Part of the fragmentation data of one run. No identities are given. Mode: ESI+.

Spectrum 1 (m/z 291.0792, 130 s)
m/z (Th),Abundance
289.0896,100.0
291.0771,13.9
231.0833,9.1
232.0915,5.7
289.1710,4.9
159.0769,4.9
189.1228,4.4

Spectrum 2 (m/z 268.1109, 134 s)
m/z (Th),Abundance
103.0375,100.0
253.1282,85.0
207.1235,38.0
221.1037,29.1
147.0623,25.9
89.0615,24.9
235.1190,24.6
133.0849,19.2
131.0666,18.5
165.0771,16.0
87.0451,15.0
209.0974,13.1
163.0985,12.8
207.0829,12.5
120.0804,11.2
205.1015,10.9
155.1194,10.2
222.0759,10.2

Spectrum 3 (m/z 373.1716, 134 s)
m/z (Th),Abundance
373.1718,100.0
371.1917,58.0
283.1397,25.5
371.1531,13.7
239.1460,13.3
165.1110,7.5
136.0818,7.0
355.1674,7.0
289.1590,6.7
353.1261,6.6
232.0607,6.1
345.0486,6.1
189.1273,6.0
234.0971,5.7
189.0791,5.2
265.1002,5.1
224.2104,4.9
137.0852,4.8

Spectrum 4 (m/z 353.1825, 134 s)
m/z (Th),Abundance
353.1824,100.0
351.1454,19.3
253.1273,17.9
222.1246,11.9
196.1066,11.6
205.0972,11.4
165.0969,10.8
268.1377,10.2
171.0949,9.9
188.1144,8.5
115.0874,8.2
150.0704,8.2
196.0840,8.2
336.1615,8.2
148.0775,8.0
154.9816,8.0
207.0311,8.0
306.0927,7.7

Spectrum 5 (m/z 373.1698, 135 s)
m/z (Th),Abundance
373.1719,100.0
371.1926,52.9
371.1387,11.1
283.1396,9.2
237.1374,6.9
311.1681,4.9
325.1541,4.8
223.1195,3.8
355.1263,3.8
239.8126,3.5
355.1675,3.3
219.1210,3.2
221.1464,3.2
284.1471,3.0
353.1817,3.0
157.1629,2.8
246.1157,2.7
354.1628,2.7

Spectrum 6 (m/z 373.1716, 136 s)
m/z (Th),Abundance
373.1725,100.0
371.1923,64.6
283.1370,15.0
371.1261,5.4
353.1821,5.2
356.1758,5.1
311.1756,4.8
339.1711,3.7
224.1246,3.4
271.1371,3.2
227.1768,2.8
220.1070,2.7
211.1203,2.6

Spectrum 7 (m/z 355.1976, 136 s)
m/z (Th),Abundance
355.1953,100.0
353.1840,41.0
182.1129,9.2
200.1063,9.2
336.0805,9.0
285.0478,7.5
235.1537,7.3
123.0798,7.1
304.0569,7.1
313.1575,6.9
117.0750,6.7
132.0994,6.7
210.1102,6.5
272.2032,6.5
353.1011,6.1
83.0503,5.9
142.0777,5.9
148.0701,5.9

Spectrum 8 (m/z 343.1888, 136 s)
m/z (Th),Abundance
343.1870,100.0
341.2057,12.9
103.0395,12.5
309.1488,9.8
247.2522,9.4
341.1208,8.9
341.2748,8.9
123.1170,8.7
192.0980,8.5
127.0413,8.0
163.0860,7.8
183.1151,7.8
89.0629,7.3
124.0412,7.3
238.0692,7.3
318.1451,7.3
187.0712,7.1
213.0887,6.9

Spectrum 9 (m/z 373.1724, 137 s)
m/z (Th),Abundance
373.1711,100.0
371.1919,52.8
283.1400,23.3
311.1599,3.9
237.1350,3.5
353.1846,3.5
325.1616,3.5
355.1549,3.4
296.1578,2.9
309.1581,2.9
198.1216,2.8
132.0653,2.8
371.1309,2.6
223.1170,2.5
193.1073,2.4
354.1625,2.3
280.1250,2.3
136.0897,2.2

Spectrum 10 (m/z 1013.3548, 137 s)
m/z (Th),Abundance
519.1830,100.0
210.0773,24.2
256.0820,20.8
150.0539,14.6
757.8751,12.6
523.6571,10.4
358.1925,10.1
363.2367,9.6
459.0707,9.6
519.2753,9.6
479.2871,9.0
283.0597,8.4
604.9965,8.4
214.0647,8.1
331.0699,7.9
779.2169,7.9
825.5930,7.9
975.1385,7.9

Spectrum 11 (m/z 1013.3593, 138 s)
m/z (Th),Abundance
519.1832,100.0
168.0659,31.2
520.1792,31.2
150.0558,24.7
228.0874,20.3
495.1984,16.2
537.0552,10.9
273.1791,10.6
875.4340,10.6
519.6515,10.3
540.1049,10.3
263.1033,10.0
585.2549,9.7
196.0538,9.4
141.0790,9.1
169.1274,9.1
292.0984,9.1
387.2431,9.1

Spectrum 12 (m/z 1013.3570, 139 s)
m/z (Th),Abundance
519.1759,100.0
274.0927,23.8
150.0551,22.7
126.0557,20.3
292.1033,17.4
256.0871,11.8
257.0807,11.0
144.0741,10.7
501.1726,10.4
520.2101,10.2
832.2559,9.9
513.1062,9.6
520.1902,9.4
749.0995,9.4
229.0985,9.1
955.1964,8.6
255.1457,8.3
477.1703,8.3

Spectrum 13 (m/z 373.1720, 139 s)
m/z (Th),Abundance
373.1721,100.0
283.1387,31.7
371.1933,27.5
284.1424,8.3
184.0753,5.4
253.0866,3.9
285.1453,3.7
261.1625,3.2
296.0977,3.0
86.0642,2.7
165.1140,2.7
179.1270,2.7
315.0730,2.7
130.0896,2.6
120.0873,2.5
126.0924,2.5
227.1721,2.5
233.1298,2.5

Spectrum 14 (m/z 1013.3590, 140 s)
m/z (Th),Abundance
519.1837,100.0
256.0815,41.1
168.0648,25.7
520.1846,21.5
495.1890,19.3
126.0522,18.8
274.0957,18.1
214.0660,17.4
717.2562,14.4
210.0743,13.7
211.0838,12.2
186.0789,10.5
457.1403,10.3
501.1771,10.0
1013.3564,10.0
897.4391,9.5
920.3687,9.5
478.1642,9.3

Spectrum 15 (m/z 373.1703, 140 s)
m/z (Th),Abundance
373.1727,100.0
371.1961,34.3
283.1376,28.1
311.1712,8.7
229.1557,6.6
265.1301,6.6
207.0634,5.2
219.1311,5.1
173.0750,4.8
343.1674,4.4
163.0975,4.2
166.0779,4.2
295.1261,4.2
329.1784,4.2
112.0489,4.0
240.1543,3.9
358.1528,3.9
159.1107,3.7

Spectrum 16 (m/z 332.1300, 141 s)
m/z (Th),Abundance
332.1305,100.0
274.1259,9.5
330.1575,7.5
116.0701,7.4
138.0284,6.4
330.0781,6.2
112.0735,5.6
141.0021,5.2
271.1178,5.2
280.1291,5.2
136.0504,4.9
233.9730,4.9
275.1096,4.9
330.1227,4.9
273.0349,4.8
205.0974,4.6
234.0940,4.6
245.1231,4.6

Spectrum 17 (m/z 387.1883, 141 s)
m/z (Th),Abundance
387.1872,100.0
95.0859,18.4
227.0497,15.1
103.0483,14.5
256.0892,13.3
369.1761,13.3
170.0842,12.4
327.1725,11.5
385.1688,11.5
194.0763,11.2
135.0707,10.6
191.0936,10.3
139.1465,9.7
353.0186,9.7
297.1541,9.4
370.1942,9.4
121.0837,9.1
195.0735,9.1

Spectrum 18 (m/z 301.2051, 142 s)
m/z (Th),Abundance
283.1753,100.0
133.0856,30.5
89.0599,28.5
284.1808,16.5
177.1114,11.9

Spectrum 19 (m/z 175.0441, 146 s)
m/z (Th),Abundance
175.0439,100.0
146.0412,27.1
155.0454,14.0
142.0386,3.8
126.0453,2.2
108.0344,1.9
115.0056,1.7
80.0039,1.7
98.0110,1.5
127.0474,1.5
124.0311,1.4
137.0383,1.4
103.0418,1.3
117.0197,1.3
133.0336,1.2
145.9894,1.2
165.0107,1.1
87.0435,1.1

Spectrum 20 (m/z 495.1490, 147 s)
m/z (Th),Abundance
495.1478,100.0
103.0416,10.3
493.1792,10.0
493.2132,9.4
333.0367,9.2
234.0779,8.8
366.1467,8.6
493.3046,8.2
296.1965,7.9
411.7255,7.9
475.6956,7.9
279.1179,7.3
458.2233,7.3
492.1978,7.1
165.0722,6.9
153.0579,6.7
394.2462,6.7
453.2529,6.7

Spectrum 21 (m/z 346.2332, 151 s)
m/z (Th),Abundance
327.2017,100.0
89.0600,45.6
133.0858,40.9
328.2044,28.2
177.1126,18.4
344.2270,6.9
134.0893,6.4
329.2065,5.7
283.1753,4.9

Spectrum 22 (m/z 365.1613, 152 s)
m/z (Th),Abundance
363.1624,100.0
305.1560,12.0
365.1647,5.8

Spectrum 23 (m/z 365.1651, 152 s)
m/z (Th),Abundance
363.1622,100.0
305.1565,13.0
365.1678,5.1

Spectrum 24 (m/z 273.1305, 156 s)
m/z (Th),Abundance
273.1299,100.0
179.9893,4.9
220.1347,4.0
266.1392,3.8
101.0614,3.7
156.1441,3.2
203.0778,3.1
208.9908,3.1
256.0953,3.1
96.0443,3.0
122.1041,3.0
199.0628,3.0
186.0441,2.7
202.0459,2.7
254.1412,2.7
184.0721,2.6
257.1108,2.6
227.0814,2.5

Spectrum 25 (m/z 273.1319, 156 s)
m/z (Th),Abundance
273.1311,100.0
194.8657,7.9
107.0860,6.3
121.0665,6.3
86.0970,6.1
86.0807,5.9
128.0626,5.9
150.0906,5.9
93.0698,5.5
202.0544,5.5
119.0479,5.1
163.1140,5.1
100.0774,4.9
131.0843,4.9
189.1075,4.9
220.0743,4.7
141.0900,4.5
149.0689,4.5

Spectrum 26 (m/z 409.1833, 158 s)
m/z (Th),Abundance
409.1854,100.0
407.1880,60.1
349.1820,14.2
407.1490,13.8
319.1326,7.5
205.0169,4.6
275.1187,3.8
289.1711,3.3
308.1709,2.9
149.1360,2.7
261.1085,2.7
199.1328,2.5
126.0878,2.5
227.0637,2.5
317.1150,2.5

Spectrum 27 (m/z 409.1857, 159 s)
m/z (Th),Abundance
407.1888,100.0
349.1834,11.1
409.1905,6.8

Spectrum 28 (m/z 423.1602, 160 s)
m/z (Th),Abundance
421.1680,100.0
363.1625,22.8
423.1614,18.2

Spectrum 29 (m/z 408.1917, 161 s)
m/z (Th),Abundance
408.1927,100.0
349.1834,52.6
350.1858,10.1

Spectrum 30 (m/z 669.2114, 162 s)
m/z (Th),Abundance
271.0320,100.0
399.1860,60.2
156.0113,53.7
103.0390,19.9
272.0352,11.7
353.1811,11.7
400.1902,9.0
273.0300,5.9
191.0895,5.2
147.0650,4.2

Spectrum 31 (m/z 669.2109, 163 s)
m/z (Th),Abundance
271.0315,100.0
399.1861,57.2
156.0115,49.5
103.0389,17.8
353.1790,16.8
272.0327,14.3
273.0290,8.9
400.1900,8.6
191.0906,7.6
147.0648,4.8
235.1189,4.0

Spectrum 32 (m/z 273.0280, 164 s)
m/z (Th),Abundance
156.0104,100.0
157.0148,44.8
108.0428,29.5
92.0490,27.5
158.0057,25.0
271.0275,16.2
109.0528,12.8
121.0583,11.7
116.0275,9.4
96.0417,7.7
156.1153,6.8
129.1089,6.1
169.0820,5.9
257.1173,5.9
182.0938,5.0
228.1928,5.0
235.1573,4.9
80.0494,4.5

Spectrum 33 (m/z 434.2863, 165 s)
m/z (Th),Abundance
415.2540,100.0
133.0858,37.3
432.2807,34.6
89.0599,30.3
416.2570,24.4
177.1123,19.5
221.1384,6.2
417.2602,4.7

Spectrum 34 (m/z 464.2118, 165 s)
m/z (Th),Abundance
464.2136,100.0
461.3180,6.6
406.2006,5.8
110.0751,5.6
121.1024,5.1
462.2324,4.8
180.1088,4.5
227.1106,4.5
261.0941,4.5
209.2002,4.3
278.8567,4.3
407.2095,4.3
86.0945,4.2
145.0639,3.9
166.0673,3.9
265.0938,3.9
301.0616,3.9
462.1594,3.9

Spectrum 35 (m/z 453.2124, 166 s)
m/z (Th),Abundance
451.2150,100.0
393.2096,13.7
453.2171,6.8

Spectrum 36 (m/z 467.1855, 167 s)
m/z (Th),Abundance
465.1944,100.0
467.1858,88.3
407.1903,24.5
408.1938,7.5
349.1830,6.3

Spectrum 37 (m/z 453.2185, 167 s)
m/z (Th),Abundance
451.2150,100.0
393.2097,13.3
453.2190,4.5

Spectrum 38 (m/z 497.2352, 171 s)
m/z (Th),Abundance
497.2347,100.0
495.2407,72.2
437.2339,11.1

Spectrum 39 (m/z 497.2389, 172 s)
m/z (Th),Abundance
495.2413,100.0
437.2361,12.0
497.2444,5.7

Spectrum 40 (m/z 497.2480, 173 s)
m/z (Th),Abundance
495.2415,100.0
437.2357,13.3
497.2457,5.0

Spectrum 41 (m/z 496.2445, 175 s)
m/z (Th),Abundance
496.2445,100.0
437.2357,59.7
438.2379,12.9

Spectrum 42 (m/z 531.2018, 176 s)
m/z (Th),Abundance
531.2004,100.0
473.1992,46.6
528.2972,17.4
511.1985,11.0
474.1978,6.6
529.2958,3.9
103.0406,2.7
233.0557,2.7
529.2070,2.6
528.1785,2.3
516.3011,2.1
529.1738,2.0
512.2009,1.9

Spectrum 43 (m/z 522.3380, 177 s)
m/z (Th),Abundance
503.3061,100.0
520.3324,91.5
133.0858,51.4
89.0599,51.0
504.3090,23.6
177.1118,22.7
221.1375,7.1
505.3124,5.9
522.3378,5.1
265.1633,4.1

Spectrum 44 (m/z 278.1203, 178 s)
m/z (Th),Abundance
278.1204,100.0
146.0411,24.3
168.0542,17.4
205.0922,14.6
183.0809,11.3
227.1036,11.3
249.1171,11.3
174.0727,10.9
203.0769,10.4
251.0794,9.3
159.0458,8.8
181.0629,7.2
233.0674,5.5
196.0886,5.4
145.0163,5.1
207.0542,4.5
139.0515,4.3
155.0470,3.8

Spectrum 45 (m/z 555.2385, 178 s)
m/z (Th),Abundance
555.2386,100.0
553.2468,43.8
495.2469,11.7
189.0437,3.6
437.2314,3.1
233.0706,3.0
277.1002,2.3
251.0809,2.1
496.2379,1.8

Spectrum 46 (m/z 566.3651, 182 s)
m/z (Th),Abundance
564.3589,100.0
547.3323,63.5
133.0858,37.0
89.0598,35.7
548.3365,16.7
177.1122,15.6
566.3640,6.6
221.1378,4.5
549.3389,4.2

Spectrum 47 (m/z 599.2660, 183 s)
m/z (Th),Abundance
597.2737,100.0
599.2671,47.2
539.2667,18.1
481.2601,6.2
540.2687,5.3

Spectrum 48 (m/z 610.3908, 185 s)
m/z (Th),Abundance
608.3855,100.0
591.3588,43.8
133.0858,29.9
89.0598,27.1
592.3628,12.5
177.1120,11.4
610.3900,6.3

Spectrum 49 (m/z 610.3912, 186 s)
m/z (Th),Abundance
608.3854,100.0
591.3594,45.0
133.0858,35.3
89.0599,33.2
177.1122,12.2
592.3615,12.0
610.3899,6.9

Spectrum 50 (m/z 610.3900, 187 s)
m/z (Th),Abundance
608.3845,100.0
591.3586,47.5
133.0858,30.1
89.0600,28.9
177.1122,12.0
592.3635,11.0
610.3891,6.7
607.3446,4.6

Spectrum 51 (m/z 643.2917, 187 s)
m/z (Th),Abundance
641.2989,100.0
643.2935,75.2
583.2941,18.9
525.2864,6.7
584.2923,5.1

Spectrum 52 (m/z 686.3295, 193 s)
m/z (Th),Abundance
686.3291,100.0
627.3208,64.1
628.3248,17.8
569.3145,16.8
629.3274,4.8
570.3177,4.8
683.3757,3.5

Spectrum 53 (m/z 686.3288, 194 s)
m/z (Th),Abundance
686.3288,100.0
627.3199,64.5
628.3228,17.9
569.3145,17.4
629.3257,4.1
570.3189,3.6
683.3751,3.5

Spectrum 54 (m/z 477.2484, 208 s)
m/z (Th),Abundance
459.2371,100.0
477.2478,63.1
460.2394,23.3
361.1984,16.9
99.0436,9.6
417.2302,9.2
399.2159,7.7
171.1183,6.3
273.1879,6.3
371.2209,5.1
362.2044,4.8
441.2219,4.5

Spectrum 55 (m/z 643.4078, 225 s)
m/z (Th),Abundance
643.4095,100.0
133.0853,93.0
89.0597,70.0
634.8934,63.5
635.3939,41.0
177.1136,25.7
635.9034,23.0
221.1393,18.6
637.3752,18.3
80.0533,13.3
252.1669,11.4
636.4091,11.1
134.0886,10.6
146.0945,9.9
131.0712,9.8
590.8686,7.8
317.7010,7.7
144.0786,7.2

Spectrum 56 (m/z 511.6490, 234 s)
m/z (Th),Abundance
133.0856,100.0
89.0598,71.2
177.1122,61.0
146.0947,20.2
155.0990,20.1
199.1236,20.0
221.1417,19.8
80.0552,19.6
188.1028,19.3
87.0450,18.6
102.0680,17.7
243.1479,17.3
166.0918,16.9
124.0804,14.0
144.0790,12.1
175.0957,11.8
168.1103,10.8
178.1129,7.7

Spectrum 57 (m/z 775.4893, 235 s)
m/z (Th),Abundance
775.4902,100.0
89.0604,83.9
133.0852,77.8
766.9790,68.5
769.4562,50.3
767.4704,47.0
772.4479,33.5
568.8777,32.9
165.0837,30.9
605.3772,30.9
148.0771,30.2
565.3007,29.5
164.1497,27.5
202.1168,27.5
265.1743,27.5
769.1719,27.5
207.0590,26.9
313.1736,26.9

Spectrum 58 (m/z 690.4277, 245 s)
m/z (Th),Abundance
690.4315,100.0
215.1294,78.1
133.0875,52.1
259.1567,30.5
189.1102,20.3
687.8574,20.0
627.3625,17.1
303.1773,16.2
673.3882,16.2
357.1028,13.3
629.2089,13.0
115.0786,12.7
272.1616,12.1
340.0176,12.1
231.1061,11.7
668.0160,11.4
93.0667,11.1
143.1051,11.1

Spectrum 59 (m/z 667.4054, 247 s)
m/z (Th),Abundance
133.0856,100.0
89.0597,60.2
177.1119,43.0
80.0544,33.4
221.1400,23.8
117.0933,21.5
199.1278,20.9
146.0904,19.2
667.4128,18.6
151.1111,16.6
168.1091,16.6
265.1613,16.6
124.0786,15.7
664.3742,15.1
219.1239,14.5
357.1197,14.5
99.9807,13.7
134.0885,13.7

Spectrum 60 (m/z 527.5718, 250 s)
m/z (Th),Abundance
177.1145,100.0
89.0598,68.7
133.0849,41.0
80.0583,27.9
124.0800,22.3
134.0908,18.5
144.0781,18.5
146.0940,17.4
221.1399,17.2
157.0854,16.4
419.2285,13.4
193.1221,13.1
103.0407,12.9
232.1283,12.6
263.0230,11.8
147.1007,11.5
102.0687,11.3
254.1112,11.3

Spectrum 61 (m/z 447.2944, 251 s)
m/z (Th),Abundance
447.2928,100.0
428.3164,21.7
429.3169,7.4
401.1338,5.7
221.1360,3.7
385.1383,3.3
445.3000,2.7
426.1557,2.2
133.0799,2.1
428.2737,2.1
215.1332,1.9
293.1853,1.9
89.0621,1.7
120.9742,1.7
256.1731,1.7
133.1061,1.6
351.2072,1.6
365.0966,1.6

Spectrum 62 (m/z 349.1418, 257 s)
m/z (Th),Abundance
349.1438,100.0
171.0104,8.6
135.1161,7.6
231.0775,7.6
333.1161,7.6
185.0151,7.3
233.1053,7.3
148.0792,7.1
333.2233,6.9
122.1079,6.1
109.1015,5.9
347.2603,5.9
117.0632,5.7
151.1114,5.7
333.2501,5.7
138.1342,5.5
333.1598,5.5
147.1171,5.3

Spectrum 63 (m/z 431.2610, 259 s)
m/z (Th),Abundance
431.2614,100.0
163.1193,15.1
219.1390,9.9
412.2661,9.5
429.2633,9.0
171.1183,8.6
254.1414,8.3
164.0860,7.9
161.0986,7.7
179.0851,7.7
101.1051,7.4
313.1723,7.4
197.0938,7.2
429.1339,7.2
81.0706,7.0
99.0800,7.0
371.1259,7.0
384.2382,7.0

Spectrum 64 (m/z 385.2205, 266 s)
m/z (Th),Abundance
385.2193,100.0
147.1188,12.1
369.2497,11.7
383.2795,10.8
104.9996,10.6
217.1576,7.9
304.9016,7.9
328.2079,7.9
383.2049,7.5
260.0840,7.0
206.1615,6.8
356.7358,6.6
118.0745,6.2
211.0615,6.2
270.1711,6.2
327.2055,6.2
149.0968,5.9
279.0683,5.5

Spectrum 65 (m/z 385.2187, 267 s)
m/z (Th),Abundance
385.2200,100.0
327.2180,12.3
167.0203,11.2
377.1467,10.1
133.0671,9.0
159.0846,8.3
128.1061,8.1
123.0602,7.7
383.1965,7.4
341.1550,7.2
383.2922,7.0
223.0887,6.8
149.1311,6.6
380.9962,6.6
173.0823,6.3
370.0313,6.3
227.0917,6.1
249.1608,6.1

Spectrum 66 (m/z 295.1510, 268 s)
m/z (Th),Abundance
295.1536,100.0
215.0906,13.4
266.1333,12.4
250.8531,12.0
160.0702,11.7
153.1232,11.3
178.0857,11.0
218.0834,10.7
257.2460,10.7
128.0606,10.3
153.0829,10.0
293.2032,10.0
129.1008,9.6
293.1239,8.6
113.0955,7.9
123.1158,7.9
214.1569,7.9
183.0703,7.2

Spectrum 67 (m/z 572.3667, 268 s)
m/z (Th),Abundance
572.3670,100.0
89.0636,34.7
509.3313,33.3
197.1528,32.3
479.3252,23.8
283.1761,23.5
510.3573,21.8
397.2409,21.4
153.1278,20.4
491.3193,20.4
339.1987,20.1
155.1039,17.7
233.0863,16.7
143.1065,16.3
151.1020,15.6
385.1973,15.0
465.2926,14.3
127.1135,12.9

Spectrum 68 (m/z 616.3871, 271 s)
m/z (Th),Abundance
616.3871,100.0
245.9381,64.8
246.9178,59.9
475.9941,42.4
227.9235,39.5
243.9417,39.5
267.9407,36.8
197.1574,36.5
539.9998,36.2
331.9549,33.9
247.9377,32.6
133.0879,31.6
553.3573,31.2
477.9916,28.6
89.0592,27.6
225.9318,25.7
329.9486,25.0
413.9813,25.0

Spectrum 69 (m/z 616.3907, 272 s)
m/z (Th),Abundance
616.3875,100.0
269.9389,91.7
393.9704,75.1
212.9162,72.8
540.0018,72.2
290.9250,65.7
243.9425,65.1
133.0873,63.9
227.9263,52.1
477.9843,49.1
289.9426,42.6
411.9829,40.8
244.9239,39.1
229.9168,36.7
285.9507,36.7
329.9752,36.7
153.1225,36.1
246.9269,36.1

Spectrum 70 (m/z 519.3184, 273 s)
m/z (Th),Abundance
517.2980,100.0
519.3219,96.6
447.2902,26.0
177.1110,15.4
277.2224,14.5
329.0864,12.6
163.1080,11.2
459.2933,11.2
95.0859,10.1
429.2680,10.1
438.3129,10.1
90.0656,9.8
237.1499,9.8
301.1607,9.8
294.2107,9.5
385.2257,9.5
239.2062,8.9
244.1406,8.9

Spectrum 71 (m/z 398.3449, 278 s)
m/z (Th),Abundance
398.3403,100.0
396.3221,10.9
182.9748,7.6
179.0710,5.3
253.2035,5.2
361.2461,5.0
342.2182,4.7
340.0627,4.6
201.0972,4.3
206.1401,4.3
223.0847,4.3
340.2028,4.3
366.9311,4.2
391.1108,4.2
189.0741,4.0
387.7242,4.0
176.1222,3.9
353.1228,3.7

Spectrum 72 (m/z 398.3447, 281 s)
m/z (Th),Abundance
398.3391,100.0
377.0081,7.0
81.0694,6.5
396.3343,5.8
378.2629,5.4
281.1903,4.8
378.1698,4.6
381.3182,4.4
317.1257,4.1
377.9977,3.8
89.0629,3.4
117.0690,3.4
367.0013,3.4
183.1164,3.3
356.9953,3.3
222.9720,3.2
335.2500,3.1
239.1895,2.9

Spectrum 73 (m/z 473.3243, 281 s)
m/z (Th),Abundance
473.3261,100.0
429.1620,21.8
79.0547,19.9
121.1030,15.3
121.0682,14.1
471.2941,13.5
293.2062,13.2
471.3242,12.6
236.1363,11.7
80.0547,11.4
227.1327,11.0
127.0729,10.7
279.1242,10.4
273.1937,10.1
360.0156,10.1
453.3125,10.1
295.1529,9.8
341.2303,9.8

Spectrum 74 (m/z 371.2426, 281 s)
m/z (Th),Abundance
371.2387,100.0
337.1800,34.0
177.1288,22.3
355.1847,21.0
259.1591,16.8
356.1974,14.8
369.1923,14.8
121.0994,12.4
148.1230,12.4
369.2490,12.4
340.1326,11.0
352.4250,10.7
125.0586,10.3
225.0515,10.3
167.1093,10.0
216.8727,10.0
299.2015,10.0
165.1236,9.6

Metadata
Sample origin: Homo sapiens
Mass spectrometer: maXis impact HD
Run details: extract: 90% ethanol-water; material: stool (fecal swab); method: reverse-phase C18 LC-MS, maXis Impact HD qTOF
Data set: American Gut Phase 1 - Metabolomics
Repository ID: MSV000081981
